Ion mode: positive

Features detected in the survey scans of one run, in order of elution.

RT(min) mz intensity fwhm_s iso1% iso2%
10.63 138.994 1.4e4 3 - -
10.63 91.505 7.9e3 5 - -
10.63 303.881 7.7e3 3 - -
10.63 969.414 6.2e3 2 - -
10.63 951.417 5.9e3 1 - -
10.63 955.433 5.7e3 1 - -
10.63 941.392 5.5e3 1 - -
10.63 223.987 5.3e3 6 - -
10.63 979.442 4.5e3 1 - -
10.63 135.992 4.3e3 3 - -
10.63 925.506 3.0e3 2 - -
10.63 170.979 2.9e3 3 - -
10.63 348.822 2.8e3 7 - -
10.63 190.111 2.3e3 3 - -
10.63 225.911 1.4e4 3 - -
10.63 126.970 1.1e4 3 - -
10.63 943.400 1.1e4 2 - -
10.63 133.927 1.1e4 3 - -
10.63 261.888 9.5e3 2 - -
10.63 259.892 8.5e3 3 - -
10.63 108.961 6.4e3 5 - -
10.63 254.915 6.1e3 2 - -
10.63 238.943 5.8e3 3 - -
10.63 971.418 4.2e3 1 - -
10.63 279.859 4.1e3 3 - -
10.63 100.510 3.3e3 4 - -
10.63 248.171 2.7e3 5 - -
10.63 207.125 2.4e3 3 - -
10.64 165.112 7.8e3 5 - -
10.64 99.513 6.3e3 6 - -
10.64 277.856 6.3e3 3 - -
10.64 155.975 5.0e3 5 - -
10.64 201.975 3.7e3 4 - -
10.64 117.959 3.6e3 6 - -
10.64 195.992 3.5e3 7 - -
10.64 266.939 3.4e3 3 - -
10.64 296.863 3.1e3 3 - -
10.64 305.903 3.1e3 8 - -
10.64 69.995 2.8e3 3 - -
10.64 101.951 2.8e3 8 - -
10.64 72.938 2.7e3 33 - -
10.64 790.541 2.5e3 1 - -
10.64 184.002 1.2e4 11 - -
10.64 98.512 9.5e3 9 - -
10.64 163.098 8.3e3 8 20 -
10.64 136.462 4.3e3 7 - -
10.64 245.914 4.1e3 8 - -
10.64 154.004 4.1e3 15 - -
10.64 294.862 3.3e3 3 - -
10.64 88.509 2.5e3 6 - -
10.65 125.082 8.7e3 7 - -
10.65 186.956 6.8e3 7 - -
10.65 156.985 5.2e3 6 - -
10.65 90.009 4.6e3 5 - -
10.65 184.985 3.9e3 4 - -
10.65 199.983 2.8e3 3 - -
10.65 477.773 2.5e3 6 - -
10.65 293.856 2.3e3 2 - -
10.65 370.246 2.2e3 2 - -
10.65 250.893 2.2e3 8 - -
10.65 252.971 2.2e3 7 - -
10.66 68.994 1.1e4 6 - -
10.66 61.008 7.5e3 8 - -
10.66 275.888 1.4e4 9 - -
10.66 276.895 1.2e4 28 - -
10.66 149.081 5.5e3 7 - -
10.66 262.919 3.6e3 7 - -
10.66 280.887 3.2e3 3 - -
10.66 167.549 3.1e3 13 - -
10.66 189.960 2.8e3 2 - -
10.66 127.458 2.6e3 6 - -
10.67 118.065 9.8e3 12 - -
10.67 149.955 5.6e3 7 - -
10.67 408.781 3.0e3 3 - -
10.67 82.014 4.6e3 15 - -
10.67 204.968 2.8e3 7 - -
10.67 278.027 2.2e3 2 - -
10.67 449.780 2.2e3 9 - -
10.68 256.948 4.4e3 3 - -
10.68 191.938 3.8e3 4 - -
10.68 73.532 3.1e3 8 - -
10.68 112.956 1.4e4 11 - -
10.68 392.815 1.2e4 8 - -
10.68 56.966 3.5e3 13 - -
10.69 123.040 1.5e4 17 - -
10.69 297.875 7.2e3 11 - -
10.69 236.939 6.3e3 17 - -
10.69 244.946 5.5e3 9 - -
10.69 388.844 2.5e3 13 - -
10.69 254.951 2.4e3 3 - -
10.69 227.948 2.3e3 3 - -
10.69 176.971 1.4e4 15 - -
10.69 272.933 7.5e3 13 - -
10.69 233.965 2.3e3 7 - -
10.70 372.867 4.4e3 9 28 -
10.70 176.554 2.9e3 22 - -
10.70 315.876 2.7e3 8 - -
10.70 298.039 2.3e3 5 - -
10.70 282.907 4.1e3 5 - -
10.70 325.870 3.4e3 11 - -
10.70 211.953 2.4e3 22 - -
10.71 237.907 5.8e3 6 - -
10.71 168.023 2.7e3 13 - -
10.71 433.807 2.3e3 8 - -
10.71 148.976 6.6e3 15 - -
10.71 226.955 3.6e3 14 - -
10.71 89.940 2.8e3 8 - -
10.71 199.982 2.5e3 2 - -
10.72 247.894 1.3e4 4 - -
10.72 169.046 4.4e3 33 - -
10.72 282.903 3.9e3 2 - -
10.72 217.994 2.4e3 6 - -
10.73 257.975 5.4e3 12 - -
10.73 338.902 2.7e3 18 - -
10.73 191.940 4.0e3 68 - -
10.74 131.972 5.8e3 47 - -
10.74 256.951 3.3e3 4 - -
10.74 349.855 2.6e3 2 - -
10.74 211.958 2.5e3 2 - -
10.74 259.892 3.9e3 2 - -
10.74 254.951 2.5e3 2 - -
10.75 243.922 3.4e3 12 - -
10.77 321.898 2.4e3 60 - -
10.77 215.927 2.8e3 3 - -
10.78 302.926 5.1e3 22 - -
10.78 256.948 2.5e3 7 - -
10.79 278.898 2.5e3 3 - -
10.80 237.910 3.4e3 3 - -
10.81 218.974 7.3e3 21 - -
10.83 407.831 2.5e3 16 - -
10.86 152.995 3.5e3 9 - -
10.86 298.039 2.8e3 4 - -
10.86 234.949 4.1e3 4 - -
10.86 261.895 3.7e3 8 - -
10.87 257.975 3.6e3 2 - -
10.87 199.976 2.9e3 19 - -
10.88 318.899 5.5e3 23 - -
10.88 320.828 2.4e3 33 - -
10.89 279.910 2.8e3 1 - -
10.89 166.472 2.3e3 3 - -
10.90 166.469 2.7e3 25 - -
10.91 334.870 4.3e3 21 - -
10.91 298.045 2.8e3 6 - -
10.91 259.892 8.1e3 2 - -
10.92 218.977 6.7e3 4 - -
10.92 246.864 3.4e3 11 - -
10.92 145.955 3.1e3 26 - -
10.93 231.904 2.7e3 3 - -
10.93 259.895 8.0e3 4 - -
10.93 252.962 2.8e3 3 - -
10.93 190.966 2.7e3 2 - -
10.93 255.000 2.6e3 3 - -
10.94 152.994 3.7e3 27 - -
10.94 279.910 2.9e3 2 - -
10.94 231.901 2.7e3 3 - -
10.94 274.958 2.4e3 4 - -
10.95 295.880 3.0e3 13 - -
10.95 290.945 3.1e3 20 - -
10.96 217.997 3.1e3 3 - -
10.96 243.922 2.6e3 9 - -
10.97 257.975 3.7e3 3 - -
10.97 252.958 2.9e3 3 - -
10.97 239.969 2.5e3 2 - -
10.99 261.898 3.4e3 4 - -
11.00 336.909 5.6e3 31 - -
11.00 234.949 4.0e3 3 - -
11.00 194.154 1.2e4 30 - -
11.00 77.039 7.4e3 2 - -
11.00 368.848 5.6e3 2 - -
11.00 229.144 4.3e3 3 - -
11.00 256.950 3.0e3 5 - -
11.00 317.056 2.8e3 3 - -
11.00 129.070 2.5e3 1 - -
11.01 155.990 5.0e3 19 - -
11.01 307.904 4.2e3 40 - -
11.01 254.997 3.9e3 4 - -
11.01 323.878 3.3e3 31 - -
11.01 247.891 3.2e3 24 - -
11.01 239.966 2.2e3 2 - -
11.01 259.895 7.3e3 15 - -
11.02 166.472 2.2e3 4 - -
11.02 216.089 2.5e3 2 - -
11.03 112.956 4.1e3 24 - -
11.03 255.000 3.4e3 4 - -
11.03 165.984 2.8e3 2 - -
11.04 217.994 3.3e3 2 - -
11.04 190.969 2.6e3 10 - -
11.04 425.838 2.4e3 3 - -
11.05 352.881 2.5e3 24 - -
11.07 272.926 3.0e3 7 - -
11.07 165.982 2.8e3 24 - -
11.07 246.864 2.6e3 4 - -
11.08 231.904 2.5e3 9 - -
11.08 220.023 4.3e3 11 - -
11.08 279.907 3.3e3 6 - -
11.09 219.896 3.6e3 12 - -
11.09 295.880 2.8e3 21 - -
11.10 195.958 5.4e3 42 - -
11.10 216.086 2.4e3 2 - -
11.11 255.000 4.0e3 3 - -
